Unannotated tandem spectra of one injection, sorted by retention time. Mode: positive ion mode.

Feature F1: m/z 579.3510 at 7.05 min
peakList = {81.078: 3, 125.076: 3, 134.065: 5, 177.114: 3, 189.141: 8, 234.160: 3, 245.112: 3, 302.218: 3, 325.672: 3, 335.136: 3, 343.159: 5, 413.717: 4, 454.129: 3, 493.750: 3, 520.288: 4, 561.252: 3, 569.772: 3, 579.359: 100}

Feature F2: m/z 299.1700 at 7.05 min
peakList = {67.058: 35, 97.106: 57, 112.997: 49, 117.069: 52, 123.079: 36, 123.117: 100, 144.092: 43, 151.109: 32, 161.060: 38, 161.098: 85, 191.153: 47, 199.151: 40, 203.143: 74, 212.118: 40, 215.081: 51, 216.118: 40, 239.191: 68, 282.223: 88}

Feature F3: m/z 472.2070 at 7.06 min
peakList = {100.112: 15, 142.047: 22, 142.054: 24, 208.178: 15, 211.093: 15, 217.163: 21, 257.124: 21, 327.191: 100, 327.205: 32, 328.200: 44, 353.172: 31, 410.227: 19, 410.241: 17, 414.186: 86, 415.181: 21, 442.344: 21, 453.353: 16, 454.223: 17}

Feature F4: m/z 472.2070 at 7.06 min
peakList = {142.048: 66, 144.061: 31, 189.174: 35, 208.178: 41, 232.142: 32, 269.159: 27, 309.222: 21, 327.198: 91, 328.198: 80, 328.216: 27, 339.269: 26, 353.174: 100, 388.106: 23, 394.330: 25, 411.233: 28, 414.190: 44, 415.193: 31, 454.353: 48}

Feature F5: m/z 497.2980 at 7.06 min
peakList = {149.023: 8, 155.147: 10, 288.216: 11, 327.148: 9, 329.683: 10, 341.167: 10, 342.184: 19, 343.182: 9, 343.203: 9, 375.256: 10, 387.221: 17, 402.143: 10, 415.926: 13, 416.214: 10, 438.275: 9, 439.112: 9, 479.316: 100, 480.328: 56}

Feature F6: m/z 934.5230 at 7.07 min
peakList = {134.059: 18, 152.072: 100, 153.076: 7, 207.074: 4, 471.360: 6, 489.361: 6, 603.398: 4, 622.434: 5, 934.522: 35}

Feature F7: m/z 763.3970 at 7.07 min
peakList = {114.121: 2, 189.136: 2, 223.175: 3, 302.085: 2, 335.207: 4, 378.288: 2, 417.101: 2, 433.329: 3, 451.327: 2, 452.343: 3, 577.657: 3, 584.745: 8, 601.362: 4, 657.678: 2, 720.737: 2, 723.404: 4, 732.249: 2, 763.406: 100}

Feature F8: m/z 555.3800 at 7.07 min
peakList = {120.048: 72, 133.088: 39, 133.101: 39, 143.091: 43, 144.079: 38, 187.143: 40, 207.176: 100, 208.064: 48, 223.150: 41, 231.141: 48, 378.787: 59, 391.259: 39, 423.221: 40, 435.321: 52, 435.341: 39, 453.341: 97, 454.337: 70, 484.883: 49}

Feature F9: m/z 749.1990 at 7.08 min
peakList = {187.133: 4, 337.379: 8, 343.208: 9, 360.155: 5, 368.183: 7, 435.133: 4, 440.219: 5, 574.711: 5, 600.353: 4, 612.144: 5, 631.297: 4, 637.798: 9, 677.561: 4, 703.301: 4, 721.396: 6, 731.446: 4, 732.269: 5, 749.200: 100}

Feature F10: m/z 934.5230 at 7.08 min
peakList = {134.063: 34, 135.061: 5, 152.072: 100, 153.074: 5, 453.330: 4, 454.362: 6, 462.713: 4, 468.294: 4, 471.346: 14, 472.352: 6, 487.346: 4, 489.357: 17, 489.386: 5, 490.358: 7, 621.399: 11, 640.384: 5, 917.527: 7}

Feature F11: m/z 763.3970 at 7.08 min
peakList = {149.032: 2, 165.094: 2, 225.081: 7, 263.132: 1, 281.093: 1, 330.224: 2, 333.046: 2, 381.082: 1, 383.239: 2, 471.311: 1, 539.146: 1, 542.742: 2, 546.653: 1, 597.310: 3, 636.278: 2, 641.358: 2, 680.021: 2, 763.398: 100}

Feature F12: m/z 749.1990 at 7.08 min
peakList = {134.065: 100, 273.024: 43, 306.153: 54, 333.174: 49, 351.220: 42, 355.186: 40, 403.217: 42, 434.365: 46, 553.977: 78, 590.293: 52, 593.932: 60, 602.181: 66, 605.297: 49, 613.264: 48, 656.317: 39, 687.902: 45, 726.283: 43, 728.271: 66}

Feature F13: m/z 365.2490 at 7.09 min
peakList = {120.076: 15, 126.051: 56, 127.058: 9, 181.081: 10, 183.121: 9, 193.114: 14, 240.224: 43, 240.233: 100, 240.246: 28, 241.240: 20, 247.103: 10, 262.207: 28, 262.217: 62, 301.184: 69, 307.265: 61, 307.278: 83, 308.278: 51, 322.191: 15}

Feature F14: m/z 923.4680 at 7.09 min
peakList = {210.078: 1, 285.235: 1, 353.108: 1, 365.295: 1, 397.249: 1, 421.070: 1, 506.175: 1, 519.196: 1, 555.240: 1, 578.176: 1, 777.167: 1, 836.785: 1, 854.209: 1, 879.701: 1, 883.385: 1, 883.435: 1, 906.639: 1, 923.464: 100}

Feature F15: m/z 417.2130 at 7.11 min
peakList = {112.111: 32, 119.084: 64, 122.077: 79, 122.103: 34, 152.037: 43, 161.067: 34, 172.124: 60, 173.128: 48, 175.026: 32, 181.106: 66, 211.115: 44, 225.168: 34, 233.112: 41, 245.151: 43, 267.178: 100, 281.140: 72, 336.202: 39, 341.164: 33}

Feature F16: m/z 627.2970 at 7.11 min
peakList = {147.049: 40, 229.048: 85, 279.165: 37, 301.231: 45, 313.188: 40, 327.210: 37, 373.205: 45, 390.274: 40, 406.753: 38, 409.293: 49, 446.122: 56, 481.924: 42, 574.455: 100, 587.139: 40, 587.247: 41, 590.813: 81, 592.344: 47, 609.298: 93}

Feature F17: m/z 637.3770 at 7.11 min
peakList = {134.061: 35, 134.069: 8, 149.094: 7, 151.058: 35, 151.068: 45, 152.071: 100, 183.030: 6, 223.104: 6, 223.997: 9, 267.124: 11, 323.234: 6, 416.704: 7, 545.298: 7, 597.364: 11, 602.301: 12, 622.568: 10, 628.967: 10, 637.374: 60}

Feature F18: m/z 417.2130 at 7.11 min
peakList = {150.024: 49, 152.032: 82, 152.040: 84, 153.034: 54, 159.126: 36, 168.096: 35, 170.046: 100, 171.056: 40, 173.138: 40, 174.144: 39, 175.026: 47, 190.091: 31, 193.109: 49, 210.117: 28, 228.187: 57, 271.172: 47, 282.149: 28, 399.237: 30}

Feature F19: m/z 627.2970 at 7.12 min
peakList = {131.078: 34, 185.045: 23, 212.100: 28, 264.018: 32, 296.100: 47, 297.143: 50, 351.124: 28, 358.200: 24, 369.123: 25, 420.149: 49, 435.223: 23, 445.021: 100, 448.136: 36, 528.979: 25, 551.082: 46, 581.230: 22, 587.304: 39, 592.372: 35}

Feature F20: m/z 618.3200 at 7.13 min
peakList = {89.062: 7, 117.089: 15, 120.044: 6, 149.028: 7, 173.061: 100, 174.067: 6, 178.126: 6, 211.122: 6, 215.157: 7, 218.070: 9, 248.085: 6, 252.074: 11, 270.079: 12, 318.114: 9, 343.254: 8, 490.260: 9, 532.301: 8, 587.367: 6}

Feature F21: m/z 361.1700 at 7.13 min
peakList = {119.095: 100, 129.072: 98, 132.092: 85, 135.116: 62, 137.097: 70, 138.079: 55, 220.093: 75, 228.148: 75, 228.157: 62, 231.073: 64, 242.158: 70, 260.124: 94, 273.112: 87, 279.170: 62, 285.219: 55, 303.192: 89, 305.185: 62, 344.187: 66}

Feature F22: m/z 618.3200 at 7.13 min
peakList = {79.055: 11, 117.088: 31, 120.059: 37, 138.054: 15, 164.032: 15, 173.063: 100, 224.072: 16, 248.079: 18, 270.080: 13, 292.102: 45, 292.115: 25, 317.115: 28, 362.676: 19, 395.152: 17, 440.323: 17, 462.716: 15, 480.324: 14, 583.324: 20}

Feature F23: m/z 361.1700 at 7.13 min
peakList = {77.039: 31, 145.109: 60, 157.024: 25, 159.083: 26, 175.010: 51, 197.122: 28, 207.963: 26, 209.144: 29, 219.087: 29, 233.111: 51, 248.134: 26, 249.082: 27, 261.113: 40, 263.081: 51, 292.136: 35, 321.253: 32, 343.185: 100, 345.182: 39}

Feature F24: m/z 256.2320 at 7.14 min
peakList = {70.069: 37, 88.075: 100, 88.080: 44, 102.097: 32, 134.048: 32, 147.122: 33, 159.097: 32, 181.091: 28, 184.112: 43, 185.117: 78, 187.013: 37, 197.097: 28, 199.136: 66, 213.144: 29, 213.160: 35, 227.169: 28, 238.158: 39, 240.083: 36}

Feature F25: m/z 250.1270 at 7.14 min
peakList = {91.054: 12, 91.062: 6, 93.069: 6, 96.089: 6, 117.070: 6, 119.089: 8, 125.060: 6, 142.031: 6, 145.097: 6, 172.136: 7, 220.116: 6, 221.118: 7, 222.120: 7, 222.131: 7, 222.143: 8, 234.105: 9, 235.137: 100, 250.125: 6}

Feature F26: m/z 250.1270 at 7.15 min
peakList = {77.035: 6, 108.083: 5, 119.086: 14, 126.973: 5, 129.066: 9, 145.099: 11, 167.113: 5, 193.117: 6, 194.065: 8, 194.074: 7, 194.104: 7, 218.075: 7, 221.128: 6, 221.138: 8, 222.128: 24, 234.124: 13, 235.134: 100, 236.140: 11}

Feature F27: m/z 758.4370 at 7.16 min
peakList = {134.056: 9, 134.064: 16, 152.072: 100, 153.079: 5, 507.389: 6, 758.433: 10}

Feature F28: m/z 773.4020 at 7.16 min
peakList = {134.061: 11, 135.066: 3, 152.069: 20, 152.077: 23, 153.076: 4, 173.047: 2, 359.183: 2, 398.161: 3, 431.228: 6, 437.223: 4, 438.231: 8, 440.225: 2, 567.381: 3, 604.404: 3, 624.413: 3, 756.829: 5, 763.074: 2, 773.408: 100}

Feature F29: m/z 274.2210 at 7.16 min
peakList = {119.084: 42, 121.107: 36, 135.105: 39, 147.123: 30, 149.124: 52, 160.113: 35, 172.050: 100, 175.150: 26, 188.146: 28, 188.155: 41, 196.116: 45, 215.090: 39, 217.180: 34, 232.178: 30, 244.199: 37, 245.124: 45, 256.272: 44, 257.276: 29}

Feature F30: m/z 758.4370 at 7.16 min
peakList = {134.059: 20, 134.069: 11, 152.071: 100, 159.120: 4, 345.203: 6, 346.220: 6, 717.283: 5, 718.308: 5, 740.425: 13}

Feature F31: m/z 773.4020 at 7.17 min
peakList = {116.055: 14, 134.061: 28, 135.060: 12, 136.063: 8, 152.072: 100, 153.072: 19, 418.304: 6, 436.347: 8, 437.221: 10, 477.188: 6, 526.290: 9, 567.758: 6, 586.227: 6, 588.388: 9, 651.373: 13, 663.864: 6, 755.469: 8, 773.398: 39}

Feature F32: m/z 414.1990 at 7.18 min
peakList = {105.072: 76, 148.079: 16, 161.132: 41, 162.052: 31, 164.073: 75, 173.136: 19, 190.086: 38, 194.077: 21, 194.087: 28, 208.099: 37, 249.165: 14, 267.173: 30, 282.185: 100, 299.111: 19, 313.124: 27, 324.192: 38, 324.205: 15, 325.194: 16}

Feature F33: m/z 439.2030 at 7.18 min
peakList = {102.056: 9, 112.114: 9, 121.098: 8, 131.103: 12, 177.130: 9, 191.100: 12, 192.185: 8, 231.216: 10, 294.164: 11, 305.153: 9, 322.232: 29, 345.249: 15, 362.184: 35, 394.207: 20, 395.201: 100, 396.214: 14, 399.214: 10, 403.312: 9}

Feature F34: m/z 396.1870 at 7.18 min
peakList = {84.047: 8, 121.065: 12, 146.029: 6, 152.034: 7, 159.114: 7, 161.134: 15, 164.074: 7, 180.089: 6, 187.149: 8, 253.156: 9, 283.183: 7, 294.083: 7, 354.082: 7, 355.161: 21, 355.190: 100, 356.191: 33, 379.192: 8, 379.303: 8}

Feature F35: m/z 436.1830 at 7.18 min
peakList = {139.040: 46, 161.982: 55, 215.141: 48, 267.173: 75, 281.157: 79, 283.217: 49, 286.192: 53, 336.226: 47, 377.151: 47, 379.230: 51, 392.190: 55, 392.230: 86, 393.213: 57, 394.214: 100, 398.210: 46, 418.204: 50, 418.272: 63, 419.187: 61}

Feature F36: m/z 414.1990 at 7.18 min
peakList = {105.069: 43, 121.066: 35, 159.077: 36, 161.135: 31, 162.058: 100, 164.071: 42, 173.134: 35, 194.079: 57, 208.100: 49, 225.167: 41, 267.181: 73, 282.179: 62, 282.191: 100, 294.188: 29, 295.162: 41, 313.120: 31, 313.132: 34, 324.205: 44}

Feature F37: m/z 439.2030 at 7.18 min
peakList = {95.084: 14, 133.102: 22, 151.122: 15, 192.029: 16, 193.132: 21, 216.943: 25, 244.110: 16, 252.187: 14, 288.849: 29, 317.221: 24, 325.176: 16, 332.225: 16, 394.200: 27, 395.200: 100, 395.223: 29, 398.202: 14, 399.211: 14, 403.262: 14}

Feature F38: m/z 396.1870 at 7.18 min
peakList = {105.068: 8, 117.069: 7, 121.106: 10, 134.061: 13, 162.056: 10, 164.071: 9, 169.095: 7, 251.177: 8, 261.202: 10, 265.138: 8, 323.104: 8, 334.184: 7, 336.185: 7, 355.182: 68, 355.195: 100, 356.191: 44, 356.210: 14, 379.227: 8}

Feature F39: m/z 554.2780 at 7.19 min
peakList = {100.120: 54, 121.101: 56, 133.085: 62, 133.093: 63, 218.118: 46, 229.052: 50, 234.168: 51, 269.072: 66, 347.187: 81, 409.232: 64, 422.232: 55, 451.090: 50, 494.326: 65, 510.252: 52, 513.285: 100, 513.320: 97, 516.760: 48, 536.325: 59}

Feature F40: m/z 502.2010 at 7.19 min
peakList = {112.117: 61, 178.979: 62, 205.110: 73, 210.140: 56, 221.150: 55, 271.206: 54, 291.191: 54, 298.159: 84, 319.136: 68, 333.215: 52, 373.181: 91, 379.067: 52, 406.229: 50, 459.281: 60, 461.269: 100, 484.301: 50, 486.220: 78, 486.239: 59}

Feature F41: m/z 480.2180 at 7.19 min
peakList = {130.048: 87, 162.017: 70, 162.028: 96, 177.121: 69, 229.126: 48, 253.081: 44, 271.208: 80, 299.203: 66, 301.213: 76, 315.178: 100, 318.147: 44, 375.193: 61, 384.205: 78, 420.216: 45, 420.742: 45, 421.221: 74, 421.241: 43, 462.256: 62}

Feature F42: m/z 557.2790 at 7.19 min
peakList = {134.061: 100, 152.071: 15, 297.171: 9, 352.110: 14, 382.126: 8, 403.337: 8, 405.228: 10, 411.208: 15, 459.245: 11, 459.947: 9, 461.106: 9, 477.258: 14, 501.095: 8, 506.669: 16, 516.312: 10, 521.272: 11, 528.732: 15, 530.329: 14}

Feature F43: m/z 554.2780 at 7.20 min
peakList = {140.069: 51, 169.122: 60, 221.136: 41, 281.191: 36, 283.167: 37, 295.682: 67, 296.186: 70, 329.095: 40, 333.175: 38, 413.257: 38, 426.375: 51, 474.078: 44, 513.284: 100, 513.330: 64, 514.270: 53, 528.201: 50, 530.629: 36, 537.268: 47}

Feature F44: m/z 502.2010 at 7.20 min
peakList = {100.117: 9, 121.073: 10, 192.079: 8, 259.169: 12, 315.165: 13, 321.123: 12, 332.236: 9, 336.170: 9, 346.785: 15, 356.172: 11, 397.184: 9, 417.696: 8, 425.299: 10, 467.278: 10, 472.233: 11, 484.225: 15, 486.227: 100, 486.246: 45}

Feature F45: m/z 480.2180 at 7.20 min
peakList = {107.089: 59, 123.052: 42, 148.087: 38, 157.109: 39, 162.025: 38, 278.200: 45, 281.194: 57, 299.205: 38, 301.220: 100, 339.136: 34, 398.226: 39, 420.213: 34, 434.249: 37, 437.258: 34, 439.228: 74, 440.236: 37, 462.328: 38, 463.288: 34}

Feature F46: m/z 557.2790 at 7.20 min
peakList = {85.033: 8, 112.115: 7, 116.052: 7, 133.089: 9, 134.060: 100, 152.062: 6, 152.070: 31, 157.100: 7, 246.135: 8, 317.092: 7, 426.159: 7, 456.084: 7, 465.227: 10, 516.312: 9, 517.190: 7, 539.136: 8, 539.245: 11, 548.288: 11}

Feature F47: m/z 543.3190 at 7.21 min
peakList = {403.222: 41, 404.225: 7, 485.300: 100, 486.304: 25}

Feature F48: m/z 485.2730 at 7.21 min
peakList = {137.141: 9, 198.126: 12, 243.141: 17, 257.133: 11, 258.203: 11, 284.156: 13, 284.168: 53, 323.197: 13, 340.259: 18, 340.271: 19, 357.214: 22, 403.220: 100, 403.236: 44, 404.225: 24, 441.271: 10, 444.206: 10, 449.291: 9}

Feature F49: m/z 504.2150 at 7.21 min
peakList = {323.197: 5, 486.227: 100, 487.232: 20}

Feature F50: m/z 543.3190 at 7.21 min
peakList = {403.221: 43, 404.227: 7, 485.299: 100, 486.304: 27}

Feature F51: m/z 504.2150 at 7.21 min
peakList = {486.229: 100, 487.231: 20}

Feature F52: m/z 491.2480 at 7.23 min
peakList = {101.059: 8, 160.994: 8, 201.117: 10, 205.144: 14, 272.166: 7, 273.172: 12, 320.258: 7, 333.170: 10, 360.205: 11, 386.204: 7, 391.073: 8, 404.990: 7, 417.210: 11, 435.171: 13, 449.240: 13, 473.274: 10, 473.321: 10, 491.255: 100}

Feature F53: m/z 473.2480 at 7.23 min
peakList = {111.049: 61, 126.133: 25, 129.060: 69, 137.096: 28, 175.119: 34, 183.106: 28, 191.141: 26, 192.068: 41, 201.112: 100, 231.144: 27, 255.158: 30, 302.129: 29, 351.065: 30, 430.272: 28, 437.264: 30, 443.215: 27, 455.300: 26, 456.237: 30}

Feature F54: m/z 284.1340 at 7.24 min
peakList = {93.076: 33, 95.085: 27, 95.088: 57, 105.070: 37, 129.070: 54, 133.106: 51, 143.084: 41, 145.062: 28, 153.078: 26, 155.089: 40, 172.114: 29, 190.135: 28, 196.117: 34, 215.174: 30, 229.167: 30, 238.157: 39, 239.171: 28, 266.158: 100}

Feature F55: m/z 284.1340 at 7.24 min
peakList = {93.073: 43, 105.069: 79, 106.077: 43, 107.088: 56, 131.089: 100, 141.073: 43, 146.067: 46, 156.091: 74, 159.118: 66, 183.080: 48, 188.084: 63, 199.154: 49, 201.085: 77, 213.125: 65, 239.152: 62, 251.135: 59, 254.298: 44, 266.166: 40}

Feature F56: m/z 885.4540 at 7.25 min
peakList = {438.216: 6, 438.234: 11, 454.214: 100, 454.243: 6, 455.219: 19, 470.233: 7, 885.464: 4}

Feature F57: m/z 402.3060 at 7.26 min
peakList = {112.110: 100, 112.118: 38, 119.086: 22, 134.062: 53, 145.112: 16, 150.097: 18, 170.093: 16, 189.122: 17, 205.080: 14, 237.064: 40, 255.212: 18, 256.216: 13, 297.074: 14, 349.164: 14, 361.204: 17, 363.205: 26, 373.095: 21, 384.327: 18}

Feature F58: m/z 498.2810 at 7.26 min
peakList = {371.219: 38, 371.234: 14, 394.670: 6, 480.295: 100, 480.314: 44, 481.264: 7, 481.293: 15, 481.313: 21, 498.285: 15}

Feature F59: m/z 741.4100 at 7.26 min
peakList = {134.060: 6, 205.165: 6, 308.087: 3, 324.699: 9, 376.173: 5, 385.220: 4, 404.251: 4, 469.326: 4, 478.303: 3, 524.323: 4, 548.187: 4, 583.190: 4, 591.376: 6, 698.246: 3, 710.338: 4, 715.346: 4, 723.430: 5, 741.414: 100}

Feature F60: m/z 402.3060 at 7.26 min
peakList = {112.106: 57, 112.115: 91, 119.086: 34, 134.059: 100, 173.133: 20, 177.129: 18, 187.059: 15, 187.077: 21, 218.093: 17, 221.085: 16, 222.080: 14, 255.138: 23, 272.175: 14, 361.218: 22, 361.242: 25, 366.315: 21, 373.089: 74, 384.260: 17}

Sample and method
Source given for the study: cover crops
Preparation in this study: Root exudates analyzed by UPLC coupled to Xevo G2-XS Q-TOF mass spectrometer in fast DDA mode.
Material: root exudate
Dataset: CoverCrop RootExudates LCMS/MS DDA
Keywords: cover crops
Repository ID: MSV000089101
